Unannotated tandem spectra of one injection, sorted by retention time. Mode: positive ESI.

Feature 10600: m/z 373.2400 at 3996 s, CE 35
355.2183 100
311.3172 17
229.1657 12
281.3461 10
335.2251 9
270.8952 8
169.2140 7
123.0586 7
332.1982 6
356.1800 6
364.7668 6
279.1746 6
291.2093 6
196.9667 5
180.7858 4
293.2504 4
183.0255 4
312.1227 3
130.9738 2
157.1863 2

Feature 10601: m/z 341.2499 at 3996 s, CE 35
323.2466 100
247.3081 5
305.1398 4
173.0348 4
295.2614 3
244.9266 3
283.2568 3
183.0432 2
213.1039 2
303.2187 2
313.3520 2

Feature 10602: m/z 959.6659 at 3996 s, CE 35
950.0524 100
916.7114 49
924.1323 40
695.6615 34
610.7839 6

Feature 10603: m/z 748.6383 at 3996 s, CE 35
702.5989 100
584.3939 84
690.5267 82
311.1992 82
414.2994 78
729.9866 63
744.3478 61
504.8885 51
650.1518 24
652.1265 19
713.1993 18

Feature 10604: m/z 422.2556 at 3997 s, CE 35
386.9971 100
337.1542 88
373.3766 63
355.1175 59
404.3176 54
176.8168 41
393.9768 34
295.3389 32
281.2950 31
372.1912 30
247.2531 27
413.3075 26
307.1956 23
351.2818 22
259.2264 19
251.2721 17
227.2267 17
308.3007 16
151.1582 16
311.1353 14
391.4191 14
255.2326 13
173.1584 12
389.8506 12
278.9832 11
376.1491 11
189.1657 11
315.0452 11
357.1222 10
320.0256 9
282.9881 9
201.2166 7
238.8522 5
359.1033 4

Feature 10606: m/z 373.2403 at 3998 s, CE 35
355.3878 100
329.0792 29
281.2180 29
327.0645 27
338.1765 17
273.2567 15
293.1818 14
331.7847 13
260.9044 13
259.1456 9
277.1626 6
354.2245 4
346.2207 4
131.1237 4

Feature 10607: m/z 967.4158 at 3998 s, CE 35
396.9786 100
888.0939 94

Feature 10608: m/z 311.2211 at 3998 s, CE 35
293.1577 100
275.0423 30
175.1098 10
126.8381 8
205.1276 8
281.2356 8
243.2372 5
251.1528 4
294.1497 4
265.2920 3
178.9502 3
252.7495 3
121.0665 3

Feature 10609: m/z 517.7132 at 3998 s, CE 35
481.2540 100
426.9443 61
500.4366 48
420.0341 38
354.2763 37
297.0005 33
499.0957 30
475.4044 29
385.2281 28
473.1393 24
248.1150 23
355.0918 17
444.0038 17
470.5684 16
444.6744 15
503.2031 14
483.1589 9
403.9728 9

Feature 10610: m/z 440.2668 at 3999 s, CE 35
421.9987 100
189.2169 42
259.2237 35
423.1376 29
394.0602 23
351.2017 17
235.1054 17
404.2917 14
353.3679 14
395.4265 13
373.0866 13
297.3668 10
225.2066 9
307.2549 7
215.2461 7
281.3489 6
143.0475 5
170.0905 4

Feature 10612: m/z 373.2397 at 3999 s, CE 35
355.2225 100
279.1239 16
311.2310 16
356.3312 11
204.9746 9
357.3230 9
310.2172 9
337.1411 9
345.3726 8
327.1241 8
328.2491 5
284.9467 4
155.0408 4
261.1879 4
215.0451 4
344.7457 4
332.0489 4
179.0509 3
187.0256 3
306.2330 3
184.9820 3
301.3044 3
201.1762 3
277.2450 3
199.0777 2
241.8713 2
160.8630 2

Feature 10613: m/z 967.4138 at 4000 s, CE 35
899.5800 100
931.1794 60
701.1391 59
434.0767 29

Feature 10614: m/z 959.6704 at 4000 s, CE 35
655.7713 100
913.5221 55
366.9054 34

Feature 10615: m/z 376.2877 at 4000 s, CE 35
358.3486 100
333.2604 96
359.0234 96
323.1569 96
340.2339 91
344.9064 82
340.9121 62
313.3137 61
287.3045 61
260.9052 58
148.9962 57
309.3068 57
156.8559 52
251.1065 44
156.1677 43
335.2020 41
270.2048 39
327.2086 37
193.1832 32
171.1682 18
145.8789 15
211.0169 11

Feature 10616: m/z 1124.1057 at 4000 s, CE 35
632.2385 100
981.4336 55

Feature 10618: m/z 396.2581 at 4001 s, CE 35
378.2657 100
361.1037 19
355.2746 15
350.3746 11
268.2448 10
359.9019 10
324.3283 7
365.3154 7
249.2476 6
176.1639 5
380.7013 5
369.8842 4
310.8694 3
137.0620 3
135.1669 2
351.2110 2

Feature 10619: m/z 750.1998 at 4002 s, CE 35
415.3995 100
289.3116 88
703.4781 88
497.4532 69
465.7064 38
713.7155 26
471.2986 25
239.0587 23

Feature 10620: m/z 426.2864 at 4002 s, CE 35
408.1034 100
364.1598 63
112.1516 58
337.2057 29
210.0691 16
339.2333 14
281.3449 14
384.0145 12
311.3627 10
267.3346 7
352.0350 6

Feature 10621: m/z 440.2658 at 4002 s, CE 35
422.2401 100
403.8588 94
421.4205 69
265.2119 55
386.6954 41
325.3735 28
379.3821 27
394.1716 27
148.8735 26
404.9704 23
408.8169 23
130.9812 23
240.9142 22
399.3615 19
253.3027 17
367.0244 16
307.9176 16
422.8673 15
351.1329 15
420.2281 14
198.8691 14
281.1034 10
349.0223 9
271.2207 8
277.2720 8
377.2634 6
411.3197 6
190.9948 6
257.0970 6
196.8588 5
366.1582 5
369.1109 5
326.3882 4
345.2427 4
353.6528 4
183.1242 4

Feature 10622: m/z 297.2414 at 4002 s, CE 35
279.0912 100
239.2013 10
255.0258 6
196.9371 6
269.1311 6
250.9432 5
225.1963 4
261.3080 4
227.2271 3
243.2447 3
281.1967 2
198.9145 2
141.1332 2
241.1520 2
208.8335 2

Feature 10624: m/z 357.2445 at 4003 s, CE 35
339.2306 100
321.2203 7
315.6797 3

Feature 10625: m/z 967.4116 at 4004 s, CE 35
854.9600 100
671.0015 52
706.1655 52
699.8763 38

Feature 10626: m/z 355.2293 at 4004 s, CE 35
337.2433 100
313.7878 40
319.2349 7
284.1584 5
156.9686 4
338.2980 4
331.7665 3
173.0742 3
187.0669 2
214.9500 2
298.6890 2

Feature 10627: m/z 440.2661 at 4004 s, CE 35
419.4130 100
396.2034 76
196.7890 44
281.3185 41
421.4484 36
397.0218 34
393.9010 33
312.2235 31
422.2194 30
215.0739 21
254.2742 16
401.9525 16
334.8456 15
175.1580 9
404.8024 8
383.9548 5
324.2285 4

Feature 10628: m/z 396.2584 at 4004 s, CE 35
378.2722 100
355.1838 24
379.4345 15
350.1014 12
341.3318 12
308.1600 11
368.2280 8
135.0219 8
387.4388 7
330.0738 6
233.1649 6
302.1055 6
282.1962 6
219.1442 6
278.0183 6
136.9735 5
210.0308 5
354.3366 5
352.2342 4
333.2218 4
347.2659 3
226.9966 3
286.2711 3
283.0544 3
370.2334 3
203.0911 3
119.0115 3
343.0790 3
358.1750 2
152.9964 2

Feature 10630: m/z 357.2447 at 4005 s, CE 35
339.2601 100
321.3125 7
315.7650 5
348.0966 2

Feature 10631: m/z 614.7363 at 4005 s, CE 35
520.1353 100
579.3619 97
426.1879 70
553.0557 55
384.2834 52
182.1052 45
555.2503 28
576.9994 20

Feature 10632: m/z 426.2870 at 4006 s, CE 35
407.7060 100
391.2008 73
326.1677 71
382.1416 57
408.3625 50
385.2366 35
231.0365 34
165.0910 24
396.0429 19
189.1654 17
389.9209 15
338.0612 11
395.1817 10
279.9097 10
368.9608 9
356.1051 7
262.9368 7
171.1483 7

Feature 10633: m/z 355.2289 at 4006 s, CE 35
337.3068 100
313.9449 23
319.3647 6
223.1317 4
313.2441 3
107.9873 3
136.9239 2
225.1707 2
326.6893 2
332.1423 2

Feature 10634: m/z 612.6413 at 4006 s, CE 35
390.2957 100
355.1754 99
571.9556 69
556.5823 62
594.4021 55
492.4111 47
526.1918 47
298.3624 40
469.8911 39
547.0327 24
595.2260 21
359.9715 21
283.1926 13

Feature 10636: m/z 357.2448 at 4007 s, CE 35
339.2563 100
321.3064 14

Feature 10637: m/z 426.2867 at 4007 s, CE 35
408.4140 100
283.2602 84
273.0205 57
379.3197 55
409.1449 51
391.1793 44
328.9015 39
351.9298 38
172.9296 28
382.4398 26
315.7908 19
363.1898 18

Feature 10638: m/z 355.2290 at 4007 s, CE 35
337.2372 100
313.9301 63
250.9295 17
319.1621 13
249.2914 13
332.1064 12
191.9180 10
224.8204 8
296.1216 8
154.9826 5
326.7993 4
201.1622 4
256.9313 3
199.2212 2

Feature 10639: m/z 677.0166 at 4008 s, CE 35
659.0858 100
327.0693 65
591.7017 58
573.4377 51
673.9866 48
650.5618 44
576.7194 39
653.3103 32
668.2402 26
633.3882 25
454.7253 23
380.8300 23
621.4302 20
640.9995 18
612.4104 14
601.4732 12
351.1806 11
604.6616 9

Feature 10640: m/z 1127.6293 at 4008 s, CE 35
556.9869 100
651.7687 28

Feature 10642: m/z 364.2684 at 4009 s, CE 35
346.1135 100
328.7971 62
347.2200 33
186.1143 20
237.2856 18
348.1316 14
155.1491 14
314.9196 12
284.2196 12
152.0375 11
122.9642 11
318.9307 9
229.0862 9
355.8947 9
311.2935 8
121.0203 7
266.1481 7
323.2999 6
188.8162 3
172.7944 3
137.1055 3
160.9319 2
166.8987 2
290.3083 2

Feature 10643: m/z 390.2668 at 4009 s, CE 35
341.2405 100
355.2061 85
373.1313 27
372.1530 17
323.1877 12
343.0060 11
359.2437 9
363.3210 5
179.0356 5
316.2759 5
337.3867 3
239.1374 3
341.8512 2
296.1961 2
174.9812 2
134.9930 2
331.1520 2
339.1195 2

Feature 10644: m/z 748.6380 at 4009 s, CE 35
730.9335 100
704.4529 18
514.9202 17
652.3196 16
654.1523 15
706.7538 15
661.1725 14
711.9650 6

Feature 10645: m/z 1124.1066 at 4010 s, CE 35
1060.0309 100

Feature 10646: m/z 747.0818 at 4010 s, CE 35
711.2952 100
531.7578 72
700.8264 47
573.1688 44
592.2471 41
705.3633 33
728.8843 25
399.2453 16
523.0587 16

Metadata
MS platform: LTQ-FT (Thermo Fisher Scientific)
This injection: a blank or control run
Project: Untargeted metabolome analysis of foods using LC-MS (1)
